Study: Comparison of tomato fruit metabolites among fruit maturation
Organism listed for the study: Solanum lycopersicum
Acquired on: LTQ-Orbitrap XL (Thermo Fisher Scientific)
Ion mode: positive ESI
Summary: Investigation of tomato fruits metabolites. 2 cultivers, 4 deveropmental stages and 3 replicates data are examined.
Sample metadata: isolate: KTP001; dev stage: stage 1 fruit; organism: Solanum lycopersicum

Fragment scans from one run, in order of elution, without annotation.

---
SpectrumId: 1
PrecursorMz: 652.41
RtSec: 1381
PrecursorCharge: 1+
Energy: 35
ms2:
- [574.34, 90]
- [592.37, 1000]
- [634.40, 77]

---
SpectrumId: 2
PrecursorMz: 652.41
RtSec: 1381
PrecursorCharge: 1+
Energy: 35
ms2:
- [575.26, 85]
- [592.58, 122]
- [593.35, 1000]
- [635.25, 107]

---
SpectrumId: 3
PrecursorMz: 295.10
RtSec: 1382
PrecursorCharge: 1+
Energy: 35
ms2:
- [96.87, 63]
- [114.90, 344]
- [126.89, 93]
- [132.89, 51]
- [144.86, 121]
- [162.84, 232]
- [217.03, 40]
- [222.96, 62]
- [239.73, 79]
- [240.79, 451]
- [258.80, 1000]
- [276.94, 158]

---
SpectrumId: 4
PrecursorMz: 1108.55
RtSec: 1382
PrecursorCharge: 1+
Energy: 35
ms2:
- [1030.45, 81]
- [1048.46, 1000]
- [1090.41, 71]

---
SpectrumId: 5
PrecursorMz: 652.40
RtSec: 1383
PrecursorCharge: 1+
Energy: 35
ms2:
- [545.38, 37]
- [574.41, 86]
- [592.35, 1000]
- [634.25, 92]

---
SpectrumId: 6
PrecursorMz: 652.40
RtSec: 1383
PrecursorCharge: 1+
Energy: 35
ms2:
- [575.38, 81]
- [593.29, 1000]
- [635.28, 91]

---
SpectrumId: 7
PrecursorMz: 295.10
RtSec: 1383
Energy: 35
ms2:
- [96.87, 81]
- [114.78, 295]
- [126.91, 103]
- [132.87, 49]
- [144.80, 98]
- [162.89, 246]
- [216.91, 33]
- [222.82, 60]
- [237.04, 34]
- [240.64, 480]
- [258.80, 1000]
- [276.94, 173]

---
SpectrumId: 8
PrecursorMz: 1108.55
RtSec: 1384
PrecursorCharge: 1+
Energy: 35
ms2:
- [1030.43, 85]
- [1048.40, 1000]
- [1090.43, 72]

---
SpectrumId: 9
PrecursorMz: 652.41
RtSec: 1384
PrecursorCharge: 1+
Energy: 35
ms2:
- [545.23, 36]
- [574.44, 83]
- [592.34, 1000]
- [634.22, 81]

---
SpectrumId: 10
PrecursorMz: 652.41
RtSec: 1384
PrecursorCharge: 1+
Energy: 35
ms2:
- [575.27, 94]
- [593.28, 1000]
- [635.29, 93]

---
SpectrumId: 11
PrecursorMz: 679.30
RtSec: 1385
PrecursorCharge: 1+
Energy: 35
ms2:
- [401.20, 40]
- [464.20, 92]
- [490.13, 65]
- [508.02, 93]
- [522.06, 315]
- [603.13, 33]
- [629.03, 86]
- [643.18, 82]
- [647.19, 1000]
- [661.19, 43]

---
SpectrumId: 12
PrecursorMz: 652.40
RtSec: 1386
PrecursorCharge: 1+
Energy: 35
ms2:
- [545.36, 34]
- [574.30, 95]
- [592.32, 1000]
- [634.21, 103]

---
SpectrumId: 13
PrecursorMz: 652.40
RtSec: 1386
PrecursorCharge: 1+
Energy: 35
ms2:
- [575.30, 88]
- [593.28, 1000]
- [635.38, 94]

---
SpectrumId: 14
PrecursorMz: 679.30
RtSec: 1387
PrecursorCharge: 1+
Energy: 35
ms2:
- [401.10, 31]
- [464.19, 91]
- [490.22, 65]
- [508.05, 86]
- [522.13, 272]
- [603.21, 36]
- [611.26, 30]
- [619.11, 33]
- [629.20, 97]
- [643.16, 86]
- [647.09, 1000]
- [661.06, 35]

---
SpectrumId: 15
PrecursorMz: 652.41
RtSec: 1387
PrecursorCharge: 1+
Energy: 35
ms2:
- [545.29, 33]
- [574.28, 84]
- [592.33, 1000]
- [634.27, 90]

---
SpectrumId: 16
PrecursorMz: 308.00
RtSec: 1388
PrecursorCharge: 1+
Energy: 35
ms2:
- [201.91, 126]
- [208.07, 45]
- [209.07, 28]
- [243.90, 481]
- [244.99, 61]
- [265.78, 416]
- [279.89, 874]
- [290.02, 77]
- [307.91, 1000]

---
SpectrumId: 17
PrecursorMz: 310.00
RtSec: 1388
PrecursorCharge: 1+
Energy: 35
ms2:
- [113.95, 39]
- [201.92, 49]
- [203.88, 63]
- [243.98, 171]
- [245.89, 319]
- [246.93, 52]
- [267.92, 343]
- [281.91, 914]
- [292.05, 48]
- [309.92, 1000]

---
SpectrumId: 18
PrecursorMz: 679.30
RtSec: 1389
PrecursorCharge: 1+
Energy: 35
ms2:
- [401.11, 39]
- [464.23, 91]
- [490.11, 67]
- [507.97, 90]
- [522.20, 272]
- [603.27, 40]
- [611.29, 31]
- [619.21, 33]
- [629.14, 97]
- [643.09, 91]
- [647.17, 1000]
- [661.11, 41]

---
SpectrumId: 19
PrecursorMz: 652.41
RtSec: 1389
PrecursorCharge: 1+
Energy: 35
ms2:
- [545.39, 33]
- [574.30, 92]
- [592.33, 1000]
- [634.29, 100]

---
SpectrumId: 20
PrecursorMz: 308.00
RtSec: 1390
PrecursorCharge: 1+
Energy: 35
ms2:
- [201.82, 111]
- [207.88, 29]
- [208.95, 41]
- [243.89, 444]
- [244.88, 76]
- [265.89, 329]
- [279.88, 847]
- [280.80, 33]
- [290.06, 60]
- [290.96, 28]
- [307.95, 1000]

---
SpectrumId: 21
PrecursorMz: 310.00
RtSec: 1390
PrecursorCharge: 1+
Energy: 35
ms2:
- [201.88, 35]
- [203.93, 79]
- [209.04, 27]
- [243.91, 146]
- [245.96, 337]
- [247.07, 44]
- [267.85, 331]
- [281.97, 898]
- [292.03, 62]
- [309.92, 1000]

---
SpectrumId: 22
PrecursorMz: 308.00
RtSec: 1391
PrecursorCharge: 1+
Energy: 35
ms2:
- [174.91, 34]
- [201.82, 115]
- [208.01, 37]
- [208.92, 47]
- [243.92, 502]
- [245.04, 79]
- [265.92, 365]
- [279.89, 800]
- [280.98, 25]
- [289.91, 66]
- [291.07, 42]
- [307.91, 1000]

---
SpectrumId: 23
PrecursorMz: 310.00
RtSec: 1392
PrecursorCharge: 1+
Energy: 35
ms2:
- [113.90, 47]
- [201.95, 38]
- [203.96, 84]
- [243.95, 153]
- [245.26, 36]
- [245.94, 299]
- [247.05, 42]
- [267.89, 324]
- [281.87, 875]
- [292.03, 58]
- [309.89, 1000]

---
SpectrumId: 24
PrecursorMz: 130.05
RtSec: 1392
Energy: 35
ms2:
- [83.79, 238]
- [101.93, 9]
- [111.95, 10]
- [129.80, 1000]

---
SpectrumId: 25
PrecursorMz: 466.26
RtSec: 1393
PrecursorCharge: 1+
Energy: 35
ms2:
- [136.89, 92]
- [144.92, 46]
- [153.92, 41]
- [162.95, 78]
- [216.92, 83]
- [222.96, 45]
- [240.89, 123]
- [258.94, 416]
- [276.83, 158]
- [294.85, 1000]
- [312.77, 38]
- [317.08, 151]
- [330.00, 181]

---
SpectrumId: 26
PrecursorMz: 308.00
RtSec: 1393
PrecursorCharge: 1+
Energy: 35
ms2:
- [174.85, 24]
- [201.88, 115]
- [207.99, 41]
- [208.95, 40]
- [243.96, 438]
- [244.95, 80]
- [265.91, 375]
- [279.90, 772]
- [290.05, 57]
- [307.91, 1000]

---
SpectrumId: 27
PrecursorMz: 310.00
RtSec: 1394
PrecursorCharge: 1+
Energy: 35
ms2:
- [113.96, 38]
- [201.90, 48]
- [203.92, 78]
- [208.99, 33]
- [243.89, 150]
- [245.05, 28]
- [245.96, 289]
- [246.89, 48]
- [267.86, 346]
- [281.89, 809]
- [292.05, 35]
- [309.86, 1000]

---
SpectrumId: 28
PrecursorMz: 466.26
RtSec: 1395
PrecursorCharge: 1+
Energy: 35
ms2:
- [136.93, 95]
- [144.88, 46]
- [154.02, 31]
- [162.91, 73]
- [216.88, 90]
- [241.02, 101]
- [258.82, 417]
- [276.84, 162]
- [294.83, 1000]
- [312.90, 35]
- [317.05, 132]
- [329.99, 173]

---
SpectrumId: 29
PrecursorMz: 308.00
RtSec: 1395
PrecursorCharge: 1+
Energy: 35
ms2:
- [174.87, 29]
- [201.91, 119]
- [207.98, 35]
- [209.04, 29]
- [243.89, 483]
- [244.98, 75]
- [265.76, 364]
- [279.88, 831]
- [281.03, 34]
- [289.93, 68]
- [291.07, 26]
- [307.89, 1000]

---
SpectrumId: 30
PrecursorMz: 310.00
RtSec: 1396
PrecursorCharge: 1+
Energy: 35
ms2:
- [203.92, 80]
- [207.92, 31]
- [243.90, 164]
- [245.07, 30]
- [245.95, 304]
- [247.00, 33]
- [267.87, 389]
- [281.87, 981]
- [291.91, 74]
- [309.90, 1000]

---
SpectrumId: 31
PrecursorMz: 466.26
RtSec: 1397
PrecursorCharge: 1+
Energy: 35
ms2:
- [136.98, 91]
- [144.92, 47]
- [153.95, 36]
- [162.89, 79]
- [198.98, 31]
- [216.92, 106]
- [222.93, 31]
- [240.85, 128]
- [258.87, 398]
- [276.77, 162]
- [294.88, 1000]
- [312.84, 37]
- [316.93, 128]
- [330.01, 198]

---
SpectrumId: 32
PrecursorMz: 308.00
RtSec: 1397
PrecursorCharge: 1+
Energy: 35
ms2:
- [201.91, 104]
- [207.94, 32]
- [208.95, 37]
- [243.91, 473]
- [244.90, 86]
- [265.82, 347]
- [279.86, 831]
- [290.05, 91]
- [290.90, 26]
- [307.89, 1000]

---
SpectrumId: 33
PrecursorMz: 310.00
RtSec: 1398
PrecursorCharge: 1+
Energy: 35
ms2:
- [113.84, 35]
- [201.97, 47]
- [203.83, 62]
- [243.97, 167]
- [245.92, 275]
- [247.04, 29]
- [267.87, 331]
- [281.87, 896]
- [291.92, 68]
- [309.93, 1000]

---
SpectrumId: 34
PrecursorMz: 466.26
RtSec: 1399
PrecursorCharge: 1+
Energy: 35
ms2:
- [137.06, 104]
- [144.91, 46]
- [154.07, 35]
- [162.89, 82]
- [216.93, 99]
- [222.93, 48]
- [240.96, 98]
- [258.82, 474]
- [276.94, 190]
- [294.24, 97]
- [294.85, 1000]
- [312.67, 55]
- [317.02, 153]
- [330.02, 216]

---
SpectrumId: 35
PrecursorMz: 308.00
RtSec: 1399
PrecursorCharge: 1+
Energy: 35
ms2:
- [201.89, 92]
- [208.06, 32]
- [208.95, 24]
- [243.91, 447]
- [244.92, 62]
- [265.94, 332]
- [279.91, 777]
- [289.90, 67]
- [307.90, 1000]

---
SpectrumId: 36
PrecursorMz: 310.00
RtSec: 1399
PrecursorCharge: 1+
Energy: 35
ms2:
- [114.01, 25]
- [201.93, 26]
- [203.94, 74]
- [209.03, 25]
- [243.93, 153]
- [245.98, 278]
- [246.99, 40]
- [267.87, 384]
- [281.90, 807]
- [292.02, 62]
- [309.92, 1000]

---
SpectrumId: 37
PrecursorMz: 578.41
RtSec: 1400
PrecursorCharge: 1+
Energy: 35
ms2:
- [255.11, 160]
- [560.39, 1000]
- [561.31, 320]

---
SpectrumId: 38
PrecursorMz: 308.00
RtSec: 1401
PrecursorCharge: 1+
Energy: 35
ms2:
- [201.86, 95]
- [208.96, 28]
- [243.88, 430]
- [244.93, 80]
- [265.84, 299]
- [279.89, 812]
- [289.97, 65]
- [291.07, 26]
- [307.92, 1000]

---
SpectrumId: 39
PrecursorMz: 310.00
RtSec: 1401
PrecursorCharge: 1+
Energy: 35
ms2:
- [201.91, 34]
- [203.83, 76]
- [243.93, 171]
- [245.93, 286]
- [247.02, 38]
- [267.88, 342]
- [281.86, 901]
- [292.15, 71]
- [309.91, 1000]

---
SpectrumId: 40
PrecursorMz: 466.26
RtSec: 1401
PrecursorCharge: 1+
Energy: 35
ms2:
- [136.96, 109]
- [144.83, 43]
- [162.87, 91]
- [216.81, 86]
- [222.87, 50]
- [240.50, 31]
- [241.11, 78]
- [258.23, 50]
- [258.93, 433]
- [276.89, 141]
- [294.83, 1000]
- [298.93, 44]
- [317.09, 122]
- [329.94, 173]

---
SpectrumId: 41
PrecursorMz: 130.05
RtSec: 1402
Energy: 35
ms2:
- [83.82, 247]
- [101.91, 9]
- [111.87, 9]
- [129.87, 1000]

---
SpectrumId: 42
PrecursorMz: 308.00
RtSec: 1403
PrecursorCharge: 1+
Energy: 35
ms2:
- [201.94, 124]
- [207.95, 39]
- [208.98, 43]
- [243.96, 422]
- [244.98, 71]
- [265.83, 323]
- [279.90, 696]
- [281.05, 31]
- [289.99, 54]
- [290.94, 32]
- [307.89, 1000]

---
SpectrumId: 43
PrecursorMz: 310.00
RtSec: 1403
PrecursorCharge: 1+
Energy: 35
ms2:
- [113.79, 39]
- [201.87, 43]
- [203.92, 85]
- [243.95, 145]
- [245.89, 310]
- [246.95, 55]
- [267.84, 365]
- [281.88, 896]
- [292.10, 72]
- [309.88, 1000]

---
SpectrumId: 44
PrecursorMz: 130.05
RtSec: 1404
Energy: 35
ms2:
- [83.78, 243]
- [101.93, 9]
- [111.89, 10]
- [129.87, 1000]

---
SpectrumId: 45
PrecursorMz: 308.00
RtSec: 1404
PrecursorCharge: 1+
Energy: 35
ms2:
- [201.90, 118]
- [208.05, 31]
- [209.00, 37]
- [243.90, 464]
- [244.91, 66]
- [265.82, 331]
- [279.89, 858]
- [290.06, 63]
- [307.89, 1000]

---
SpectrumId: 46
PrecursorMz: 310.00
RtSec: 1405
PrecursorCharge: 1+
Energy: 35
ms2:
- [201.89, 37]
- [203.79, 61]
- [208.99, 29]
- [243.95, 118]
- [245.14, 36]
- [246.03, 258]
- [246.93, 34]
- [267.82, 360]
- [281.89, 853]
- [291.95, 65]
- [309.90, 1000]

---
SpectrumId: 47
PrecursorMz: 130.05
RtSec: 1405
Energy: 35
ms2:
- [83.77, 234]
- [101.95, 8]
- [111.94, 13]
- [129.83, 1000]

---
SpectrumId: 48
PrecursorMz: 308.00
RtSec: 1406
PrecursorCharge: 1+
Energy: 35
ms2:
- [201.94, 123]
- [207.91, 26]
- [208.91, 36]
- [243.90, 468]
- [244.97, 64]
- [265.91, 361]
- [279.85, 765]
- [290.03, 71]
- [291.01, 33]
- [307.90, 1000]

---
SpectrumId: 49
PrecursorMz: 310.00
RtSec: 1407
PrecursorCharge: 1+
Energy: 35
ms2:
- [113.94, 36]
- [201.88, 35]
- [203.85, 81]
- [207.92, 30]
- [243.90, 157]
- [245.29, 33]
- [245.95, 237]
- [247.00, 40]
- [267.88, 342]
- [281.86, 799]
- [292.10, 59]
- [309.92, 1000]

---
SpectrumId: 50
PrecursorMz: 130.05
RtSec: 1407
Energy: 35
ms2:
- [83.78, 237]
- [111.89, 9]
- [129.85, 1000]

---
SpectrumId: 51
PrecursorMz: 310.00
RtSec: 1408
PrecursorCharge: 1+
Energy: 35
ms2:
- [201.85, 36]
- [203.87, 85]
- [208.92, 32]
- [243.94, 198]
- [245.07, 39]
- [245.91, 245]
- [247.03, 38]
- [267.84, 349]
- [281.89, 878]
- [292.04, 55]
- [309.93, 1000]

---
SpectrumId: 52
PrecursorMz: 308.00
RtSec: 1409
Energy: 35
ms2:
- [174.93, 25]
- [201.88, 102]
- [209.00, 36]
- [243.97, 445]
- [245.00, 65]
- [265.82, 350]
- [279.96, 822]
- [280.97, 29]
- [290.13, 46]
- [291.02, 26]
- [307.93, 1000]

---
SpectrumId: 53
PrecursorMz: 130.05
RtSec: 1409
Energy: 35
ms2:
- [83.81, 243]
- [111.89, 11]
- [129.80, 1000]

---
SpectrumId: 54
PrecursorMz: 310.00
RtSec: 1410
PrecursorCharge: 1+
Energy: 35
ms2:
- [201.90, 48]
- [203.80, 88]
- [243.98, 145]
- [245.31, 57]
- [245.93, 282]
- [247.08, 56]
- [267.84, 408]
- [281.85, 939]
- [292.10, 61]
- [309.90, 1000]

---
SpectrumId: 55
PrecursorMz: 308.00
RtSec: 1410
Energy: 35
ms2:
- [201.88, 113]
- [207.98, 29]
- [208.95, 35]
- [243.93, 438]
- [244.99, 57]
- [265.79, 358]
- [279.88, 755]
- [290.08, 60]
- [307.92, 1000]

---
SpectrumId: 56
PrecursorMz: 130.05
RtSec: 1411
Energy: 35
ms2:
- [83.78, 231]
- [101.90, 8]
- [111.89, 10]
- [129.82, 1000]

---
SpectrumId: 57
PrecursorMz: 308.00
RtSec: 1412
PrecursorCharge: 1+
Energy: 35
ms2:
- [174.85, 29]
- [201.91, 104]
- [208.10, 37]
- [209.11, 34]
- [243.96, 498]
- [244.93, 63]
- [265.94, 384]
- [279.93, 865]
- [289.99, 87]
- [307.95, 1000]

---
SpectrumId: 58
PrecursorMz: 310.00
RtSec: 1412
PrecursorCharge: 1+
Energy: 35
ms2:
- [113.90, 34]
- [201.83, 45]
- [203.94, 84]
- [208.94, 27]
- [243.87, 109]
- [245.86, 338]
- [246.95, 47]
- [267.86, 319]
- [281.94, 817]
- [292.06, 75]
- [309.88, 1000]

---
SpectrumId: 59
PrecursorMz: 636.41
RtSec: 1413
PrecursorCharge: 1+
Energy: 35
ms2:
- [547.27, 50]
- [576.32, 1000]
- [618.40, 32]

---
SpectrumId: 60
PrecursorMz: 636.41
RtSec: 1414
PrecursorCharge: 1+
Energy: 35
ms2:
- [547.27, 62]
- [576.21, 1000]
- [618.37, 38]
